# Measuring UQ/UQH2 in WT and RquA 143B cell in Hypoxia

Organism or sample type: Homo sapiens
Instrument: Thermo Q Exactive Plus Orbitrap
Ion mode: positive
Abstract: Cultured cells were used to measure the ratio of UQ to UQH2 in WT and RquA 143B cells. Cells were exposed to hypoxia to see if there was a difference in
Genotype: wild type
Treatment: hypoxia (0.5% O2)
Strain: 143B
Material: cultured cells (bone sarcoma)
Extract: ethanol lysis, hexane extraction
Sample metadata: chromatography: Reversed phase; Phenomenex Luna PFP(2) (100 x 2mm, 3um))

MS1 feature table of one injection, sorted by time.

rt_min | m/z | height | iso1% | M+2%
0.02 | 604.536 | 4.5e4 | - | -
0.03 | 827.690 | 3.4e4 | - | -
0.04 | 831.570 | 3.7e4 | - | -
0.05 | 839.678 | 4.6e4 | - | -
0.05 | 843.712 | 3.3e4 | - | -
0.06 | 863.643 | 4.6e4 | - | -
0.06 | 604.529 | 4.3e4 | - | -
0.06 | 839.559 | 3.4e4 | - | -
0.07 | 839.670 | 4.3e4 | - | -
0.07 | 858.592 | 4.3e4 | - | -
0.08 | 838.635 | 1.2e5 | - | -
0.08 | 840.667 | 8.9e4 | - | -
0.08 | 839.557 | 3.5e4 | - | -
0.09 | 826.680 | 4.7e4 | - | -
0.09 | 737.589 | 4.2e4 | - | -
0.10 | 846.640 | 3.4e4 | - | -
0.10 | 633.644 | 5.1e4 | - | -
0.10 | 681.493 | 4.9e4 | - | -
0.10 | 902.569 | 3.9e4 | - | -
0.11 | 839.685 | 4.8e4 | - | -
0.11 | 842.714 | 7.7e4 | 43 | -
0.11 | 854.574 | 4.7e4 | - | -
0.11 | 874.555 | 4.4e4 | - | -
0.12 | 849.641 | 3.9e4 | - | -
0.12 | 887.558 | 3.8e4 | - | -
0.12 | 615.628 | 5.5e4 | - | -
0.12 | 839.562 | 3.8e4 | - | -
0.12 | 872.559 | 3.8e4 | - | -
0.12 | 838.656 | 1.0e5 | - | -
0.12 | 840.668 | 1.0e5 | - | -
0.12 | 886.635 | 6.4e4 | - | -
0.13 | 867.672 | 3.7e4 | - | -
0.13 | 779.564 | 5.8e4 | - | -
0.13 | 839.684 | 5.2e4 | - | -
0.13 | 828.675 | 5.1e4 | - | -
0.14 | 859.542 | 3.4e4 | - | -
0.14 | 764.626 | 1.4e5 | - | -
0.14 | 805.576 | 5.8e4 | 51 | -
0.14 | 610.596 | 3.4e4 | - | -
0.14 | 842.717 | 8.4e4 | - | -
0.14 | 826.659 | 4.8e4 | - | -
0.14 | 765.599 | 4.0e4 | - | -
0.15 | 779.554 | 5.9e4 | - | -
0.15 | 887.567 | 4.2e4 | - | -
0.15 | 805.567 | 5.9e4 | - | -
0.15 | 858.611 | 5.0e4 | - | -
0.16 | 826.682 | 5.1e4 | 77 | -
0.16 | 863.642 | 3.7e4 | - | -
0.16 | 839.561 | 3.5e4 | - | -
0.16 | 872.551 | 4.1e4 | - | -
0.16 | 843.697 | 3.8e4 | - | -
0.17 | 864.667 | 6.0e4 | - | -
0.17 | 888.544 | 4.5e4 | - | -
0.17 | 851.666 | 4.3e4 | - | -
0.17 | 826.659 | 5.7e4 | - | -
0.17 | 805.577 | 6.4e4 | - | -
0.18 | 882.598 | 3.4e4 | - | -
0.18 | 779.558 | 6.0e4 | - | -
0.18 | 765.609 | 3.4e4 | - | -
0.18 | 764.625 | 1.3e5 | - | -
0.18 | 849.658 | 5.3e4 | - | -
0.18 | 872.536 | 3.9e4 | - | -
0.19 | 888.544 | 4.9e4 | - | -
0.19 | 630.627 | 6.0e4 | - | -
0.19 | 887.547 | 4.4e4 | - | -
0.19 | 805.579 | 5.3e4 | - | -
0.20 | 846.502 | 4.2e4 | - | -
0.20 | 829.688 | 3.6e4 | - | -
0.20 | 764.623 | 1.4e5 | - | -
0.20 | 680.503 | 7.8e4 | - | -
0.20 | 863.645 | 4.0e4 | - | -
0.20 | 874.551 | 3.9e4 | - | -
0.21 | 859.534 | 3.4e4 | - | -
0.21 | 902.565 | 5.1e4 | - | -
0.21 | 872.551 | 4.0e4 | - | -
0.21 | 764.603 | 1.2e5 | - | -
0.21 | 858.592 | 3.9e4 | - | -
0.21 | 728.545 | 1.1e5 | 37 | -
0.21 | 866.681 | 5.8e4 | - | -
0.21 | 888.524 | 4.4e4 | - | -
0.22 | 876.541 | 4.0e4 | - | -
0.22 | 846.517 | 3.7e4 | 76 | -
0.22 | 911.556 | 3.3e4 | 78 | -
0.22 | 851.679 | 4.8e4 | - | -
0.22 | 904.583 | 6.3e4 | - | -
0.23 | 839.664 | 4.7e4 | - | -
0.23 | 613.613 | 9.4e4 | - | -
0.24 | 680.494 | 1.1e5 | 41 | -
0.24 | 858.590 | 4.0e4 | - | -
0.26 | 848.663 | 8.0e4 | - | -
0.26 | 911.548 | 3.8e4 | - | -
0.26 | 680.509 | 7.0e4 | - | -
0.26 | 874.553 | 3.8e4 | 63 | -
0.27 | 777.635 | 6.0e4 | - | -
0.27 | 867.667 | 3.4e4 | - | -
0.27 | 851.672 | 4.2e4 | - | -
0.27 | 889.542 | 3.6e4 | - | -
0.27 | 874.556 | 3.7e4 | - | -
0.27 | 887.569 | 3.3e4 | - | -
0.28 | 887.543 | 5.0e4 | - | -
0.28 | 805.573 | 5.6e4 | - | -
0.28 | 858.592 | 3.6e4 | - | -
0.28 | 849.660 | 4.4e4 | - | -
0.29 | 888.548 | 4.2e4 | - | -
0.31 | 885.542 | 3.8e4 | - | -
0.31 | 829.694 | 3.7e4 | - | -
0.31 | 791.556 | 1.5e5 | - | -
0.31 | 905.591 | 3.4e4 | - | -
0.31 | 858.589 | 3.4e4 | - | -
0.32 | 851.669 | 4.6e4 | - | -
0.32 | 846.501 | 4.5e4 | - | -
0.33 | 838.629 | 1.4e5 | - | -
0.33 | 887.539 | 5.6e4 | - | -
0.33 | 863.646 | 3.4e4 | - | -
0.33 | 885.527 | 3.7e4 | - | -
0.33 | 779.556 | 6.5e4 | - | -
0.33 | 604.525 | 4.7e4 | - | -
0.34 | 606.547 | 5.9e4 | - | -
0.34 | 805.577 | 4.1e4 | - | -
0.34 | 633.636 | 4.0e4 | - | -
0.35 | 647.457 | 1.3e5 | - | -
0.35 | 680.492 | 8.7e4 | 48 | -
0.35 | 828.676 | 4.9e4 | - | -
0.35 | 764.621 | 1.4e5 | - | -
0.35 | 887.553 | 6.5e4 | - | -
0.35 | 839.671 | 5.0e4 | - | -
0.35 | 793.064 | 3.6e4 | - | -
0.35 | 804.570 | 1.0e5 | - | -
0.35 | 842.708 | 8.1e4 | - | -
0.35 | 858.597 | 4.1e4 | - | -
0.35 | 849.646 | 3.8e4 | - | -
0.35 | 843.695 | 3.7e4 | - | -
0.35 | 872.547 | 4.4e4 | - | -
0.36 | 631.627 | 6.1e4 | - | -
0.36 | 633.641 | 4.9e4 | 48 | -
0.36 | 610.597 | 4.4e4 | - | -
0.36 | 854.571 | 4.1e4 | - | -
0.36 | 866.663 | 4.1e4 | - | -
0.36 | 880.584 | 4.0e4 | - | -
0.37 | 764.601 | 1.1e5 | 31 | -
0.37 | 804.581 | 6.4e4 | - | -
0.37 | 839.560 | 4.0e4 | - | -
0.37 | 878.536 | 3.8e4 | - | -
0.37 | 777.565 | 9.4e4 | - | -
0.37 | 831.567 | 4.6e4 | - | -
0.37 | 860.486 | 4.4e4 | - | -
0.37 | 872.533 | 4.2e4 | - | -
0.37 | 870.542 | 3.6e4 | - | -
0.37 | 768.046 | 3.5e4 | - | -
0.37 | 854.558 | 4.5e4 | - | -
0.37 | 890.528 | 3.5e4 | - | -
0.37 | 858.589 | 3.7e4 | - | -
0.37 | 774.059 | 3.4e4 | - | -
0.37 | 889.556 | 3.6e4 | - | -
0.38 | 701.410 | 1.3e5 | - | -
0.38 | 842.700 | 8.2e4 | - | -
0.38 | 781.051 | 3.9e4 | - | -
0.38 | 892.523 | 3.3e4 | - | -
0.38 | 885.529 | 4.4e4 | - | -
0.38 | 849.640 | 3.5e4 | - | -
0.38 | 887.541 | 7.0e4 | - | -
0.38 | 863.663 | 4.0e4 | - | -
0.38 | 788.060 | 3.8e4 | - | -
0.38 | 665.455 | 4.4e4 | - | -
0.38 | 859.527 | 4.1e4 | - | -
0.39 | 739.538 | 3.3e4 | - | -
0.39 | 701.411 | 1.4e5 | - | -
0.39 | 685.434 | 5.0e4 | - | -
0.40 | 779.561 | 6.3e4 | - | -
0.40 | 888.526 | 7.5e4 | - | -
0.40 | 846.502 | 7.2e4 | - | -
0.40 | 872.542 | 5.2e4 | 64 | -
0.40 | 633.637 | 5.1e4 | 39 | -
0.40 | 794.063 | 4.8e4 | - | -
0.40 | 808.076 | 3.4e4 | - | -
0.40 | 858.610 | 4.7e4 | - | -
0.40 | 909.551 | 4.0e4 | - | -
0.40 | 842.704 | 7.8e4 | - | -
0.41 | 868.525 | 4.4e4 | - | -
0.41 | 886.513 | 4.1e4 | - | -
0.41 | 889.553 | 4.0e4 | - | -
0.41 | 848.510 | 4.4e4 | - | -
0.41 | 878.535 | 4.0e4 | - | -
0.41 | 780.057 | 4.0e4 | - | -
0.41 | 791.573 | 1.6e5 | - | -
0.41 | 876.545 | 4.7e4 | - | -
0.41 | 785.058 | 3.6e4 | - | -
0.42 | 781.054 | 3.7e4 | - | -
0.42 | 888.538 | 7.9e4 | - | -
0.42 | 831.563 | 4.7e4 | - | -
0.42 | 856.587 | 8.9e4 | - | -
0.42 | 848.643 | 6.5e4 | - | -
0.42 | 910.532 | 4.4e4 | - | -
0.42 | 870.535 | 3.6e4 | 69 | -
0.42 | 892.513 | 3.4e4 | - | -
0.42 | 911.554 | 4.3e4 | - | -
0.42 | 843.714 | 3.6e4 | - | -
0.42 | 628.532 | 8.0e4 | - | -
0.42 | 831.571 | 5.0e4 | - | -
0.42 | 906.590 | 3.5e4 | - | -
0.42 | 796.067 | 3.5e4 | - | -
0.43 | 805.567 | 6.1e4 | - | -
0.43 | 887.550 | 9.5e4 | - | -
0.43 | 787.068 | 3.4e4 | - | -
0.43 | 830.568 | 7.6e4 | - | -
0.43 | 606.543 | 4.6e4 | - | -
0.43 | 802.069 | 3.8e4 | - | -
0.43 | 839.665 | 5.5e4 | - | -
0.43 | 885.545 | 4.9e4 | - | -
0.43 | 795.066 | 4.3e4 | - | -
0.43 | 761.040 | 3.5e4 | - | -
0.44 | 611.600 | 3.5e4 | - | -
0.44 | 628.530 | 8.1e4 | - | -
0.44 | 874.547 | 5.4e4 | - | -
0.44 | 872.536 | 4.3e4 | - | -
0.44 | 889.556 | 3.9e4 | - | -
0.44 | 775.042 | 3.6e4 | - | -
0.44 | 842.710 | 9.7e4 | - | -
0.44 | 843.698 | 4.8e4 | - | -
0.44 | 905.601 | 6.3e4 | - | -
0.44 | 847.523 | 4.4e4 | - | -
0.45 | 888.526 | 7.7e4 | - | -
0.45 | 701.525 | 5.5e4 | - | -
0.45 | 604.617 | 1.3e5 | - | -
0.45 | 685.436 | 1.3e5 | - | -
0.45 | 818.736 | 4.1e4 | - | -
0.46 | 777.566 | 1.3e5 | - | -
0.46 | 700.527 | 1.2e5 | - | -
0.46 | 803.642 | 1.1e5 | - | -
0.46 | 778.556 | 1.1e5 | - | -
0.46 | 886.648 | 8.4e4 | - | -
0.46 | 892.682 | 4.7e4 | - | -
0.47 | 828.665 | 8.6e4 | - | -
0.47 | 734.300 | 4.3e4 | - | -
0.47 | 850.669 | 1.5e5 | 50 | -
0.47 | 861.628 | 1.4e5 | - | -
0.47 | 611.605 | 1.2e5 | - | -
0.47 | 640.638 | 1.2e5 | - | -
0.47 | 636.497 | 9.7e4 | 41 | -
0.47 | 600.609 | 8.9e4 | 51 | 28
0.47 | 864.666 | 8.5e4 | - | -
0.47 | 608.579 | 7.1e4 | - | -
0.47 | 606.551 | 6.6e4 | - | -
0.47 | 827.690 | 6.3e4 | - | -
0.47 | 863.643 | 5.9e4 | - | -
0.47 | 626.613 | 5.1e4 | - | -
0.47 | 765.607 | 4.7e4 | - | -
0.47 | 865.648 | 4.3e4 | - | -
0.47 | 842.698 | 1.4e5 | 38 | -
0.47 | 717.568 | 1.2e5 | - | -
0.47 | 866.677 | 8.4e4 | - | -
0.47 | 628.614 | 5.8e4 | - | -
0.47 | 829.690 | 4.8e4 | - | -
0.47 | 844.584 | 3.8e4 | - | -
0.47 | 729.544 | 3.5e4 | - | -
0.47 | 826.676 | 8.7e4 | - | -
0.47 | 628.623 | 8.2e4 | - | -
0.47 | 849.645 | 7.6e4 | - | -
0.47 | 664.456 | 1.2e5 | - | -
0.47 | 604.616 | 6.1e4 | - | -
0.47 | 859.586 | 3.8e4 | - | -
0.48 | 631.628 | 8.8e4 | - | -
0.48 | 694.150 | 7.2e4 | - | -
0.48 | 935.617 | 5.7e4 | - | -
0.48 | 641.644 | 5.6e4 | - | -
0.48 | 885.581 | 5.6e4 | - | -
0.48 | 662.208 | 5.3e4 | - | -
0.48 | 761.301 | 5.2e4 | - | -
0.48 | 867.666 | 4.2e4 | - | -
0.48 | 852.659 | 3.9e4 | - | -
0.48 | 975.669 | 1.1e5 | - | -
0.48 | 652.411 | 1.1e5 | - | -
0.48 | 949.665 | 9.0e4 | - | -
0.48 | 886.638 | 8.6e4 | - | -
0.48 | 696.439 | 4.3e4 | - | -
0.48 | 913.634 | 3.9e4 | - | -
0.48 | 977.692 | 1.6e5 | 46 | -
0.48 | 608.386 | 1.5e5 | 37 | -
0.48 | 989.669 | 5.2e4 | - | -
0.48 | 844.596 | 4.9e4 | - | -
0.48 | 963.642 | 4.6e4 | - | -
0.48 | 702.537 | 3.7e4 | - | -
0.48 | 909.584 | 5.1e4 | - | -
0.48 | 951.651 | 3.6e4 | - | -
0.48 | 794.299 | 3.4e4 | - | -
0.48 | 804.563 | 7.1e4 | - | -
0.49 | 933.605 | 8.1e4 | 52 | -
0.49 | 972.675 | 5.2e4 | - | -
0.49 | 791.596 | 1.3e5 | - | -
0.49 | 971.688 | 9.2e4 | - | -
0.49 | 969.666 | 6.7e4 | - | -
0.49 | 826.657 | 5.6e4 | - | -
0.49 | 907.590 | 4.9e4 | - | -
0.49 | 911.579 | 4.1e4 | - | -
0.49 | 929.674 | 1.2e5 | - | -
0.49 | 917.643 | 1.1e5 | 49 | -
0.49 | 903.669 | 8.6e4 | - | -
0.49 | 957.708 | 5.4e4 | - | -
0.49 | 901.633 | 5.1e4 | 74 | -
0.49 | 889.586 | 5.5e4 | - | -
0.49 | 880.586 | 4.9e4 | - | -
0.49 | 629.538 | 4.7e4 | - | -
0.49 | 760.217 | 4.4e4 | - | -
0.49 | 951.645 | 4.3e4 | - | -
0.49 | 872.553 | 4.3e4 | - | -
0.49 | 604.538 | 3.8e4 | - | -
0.50 | 858.594 | 6.2e4 | - | -
0.50 | 805.571 | 4.6e4 | - | -
0.51 | 858.611 | 5.0e4 | - | -
0.51 | 889.558 | 4.2e4 | - | -
0.51 | 904.592 | 1.4e5 | - | -
0.51 | 887.563 | 1.2e5 | - | -
0.51 | 857.582 | 6.3e4 | - | -
0.51 | 715.544 | 5.7e4 | - | -
0.51 | 903.650 | 4.0e4 | - | -
0.51 | 993.669 | 3.7e4 | - | -
0.51 | 877.552 | 3.8e4 | - | -
0.51 | 765.597 | 3.7e4 | - | -
0.51 | 888.546 | 7.8e4 | - | -
0.51 | 848.640 | 6.6e4 | - | -
0.51 | 858.593 | 3.7e4 | - | -
0.51 | 863.514 | 3.3e4 | - | -
0.52 | 741.559 | 7.8e4 | - | -
0.52 | 839.660 | 5.9e4 | - | -
0.52 | 850.495 | 3.7e4 | - | -
0.52 | 862.496 | 3.5e4 | - | -
0.52 | 864.514 | 3.3e4 | - | -
0.53 | 680.489 | 1.0e5 | 43 | -
0.53 | 905.606 | 7.3e4 | - | -
0.53 | 856.597 | 6.0e4 | - | -
0.53 | 604.533 | 4.6e4 | - | -
0.54 | 842.712 | 9.0e4 | 40 | -
0.54 | 848.657 | 7.5e4 | - | -
0.54 | 828.672 | 5.3e4 | - | -
0.54 | 851.670 | 4.2e4 | - | -
0.54 | 839.650 | 6.5e4 | - | -
0.54 | 877.668 | 4.1e4 | - | -
0.54 | 866.662 | 3.8e4 | - | -
0.54 | 854.486 | 3.6e4 | 80 | -
0.55 | 777.645 | 4.8e4 | - | -
0.55 | 850.486 | 5.3e4 | 65 | 105
0.55 | 853.479 | 5.2e4 | - | -
0.56 | 838.661 | 8.5e4 | - | -
0.56 | 962.582 | 4.4e4 | - | -
0.56 | 960.573 | 3.6e4 | - | -
0.56 | 840.679 | 3.5e4 | - | -
0.57 | 964.565 | 3.9e4 | - | -
0.57 | 631.620 | 3.4e4 | - | -
0.58 | 888.557 | 7.0e4 | 51 | -
0.58 | 906.588 | 4.7e4 | - | -
0.58 | 963.575 | 4.8e4 | - | -
0.58 | 963.585 | 4.8e4 | - | -
0.59 | 909.552 | 6.1e4 | - | -
0.59 | 840.647 | 4.9e4 | - | -
0.59 | 604.523 | 5.2e4 | - | -
0.59 | 760.876 | 3.5e4 | - | -
0.59 | 949.584 | 3.7e4 | - | -
0.60 | 633.645 | 4.5e4 | - | -
0.60 | 911.556 | 3.8e4 | - | -
0.60 | 850.492 | 4.0e4 | - | -
0.60 | 863.522 | 3.7e4 | - | -
0.60 | 858.612 | 4.3e4 | - | -
0.60 | 839.666 | 3.7e4 | - | -
0.61 | 850.681 | 5.2e4 | - | -
0.61 | 905.599 | 7.6e4 | - | -
0.61 | 828.677 | 4.3e4 | 58 | -
0.61 | 963.583 | 3.7e4 | - | -
0.61 | 605.543 | 1.1e5 | - | -
0.62 | 840.674 | 6.9e4 | - | -
0.62 | 631.634 | 4.8e4 | - | -
0.62 | 791.552 | 1.2e5 | - | -
0.62 | 629.540 | 5.2e4 | - | -
0.62 | 777.636 | 5.0e4 | - | -
0.62 | 856.597 | 6.4e4 | - | -
0.63 | 844.572 | 3.8e4 | 73 | -
0.63 | 827.704 | 4.4e4 | - | -
0.63 | 765.595 | 4.1e4 | - | -
0.64 | 839.657 | 6.4e4 | - | -
0.64 | 631.620 | 4.0e4 | - | -
0.64 | 777.542 | 9.2e4 | - | -
0.64 | 848.663 | 6.5e4 | - | -
0.64 | 830.573 | 6.0e4 | - | -
0.64 | 842.699 | 8.1e4 | - | -
0.64 | 861.639 | 7.7e4 | - | -
0.64 | 610.591 | 6.1e4 | - | -
0.64 | 844.551 | 3.9e4 | - | -
0.65 | 850.672 | 7.8e4 | - | -
0.65 | 876.530 | 3.4e4 | 87 | -
0.65 | 850.664 | 8.2e4 | - | -
0.65 | 889.561 | 4.0e4 | - | -
0.65 | 765.576 | 4.6e4 | - | -
0.65 | 826.660 | 4.5e4 | - | -
0.65 | 695.566 | 3.9e4 | - | -
0.65 | 604.607 | 3.9e4 | - | -
0.65 | 849.637 | 3.9e4 | - | -
0.66 | 631.620 | 3.9e4 | - | -
0.66 | 828.664 | 5.4e4 | - | -
0.66 | 830.574 | 5.9e4 | - | -
0.66 | 840.666 | 9.7e4 | - | -
0.66 | 864.648 | 4.2e4 | - | -
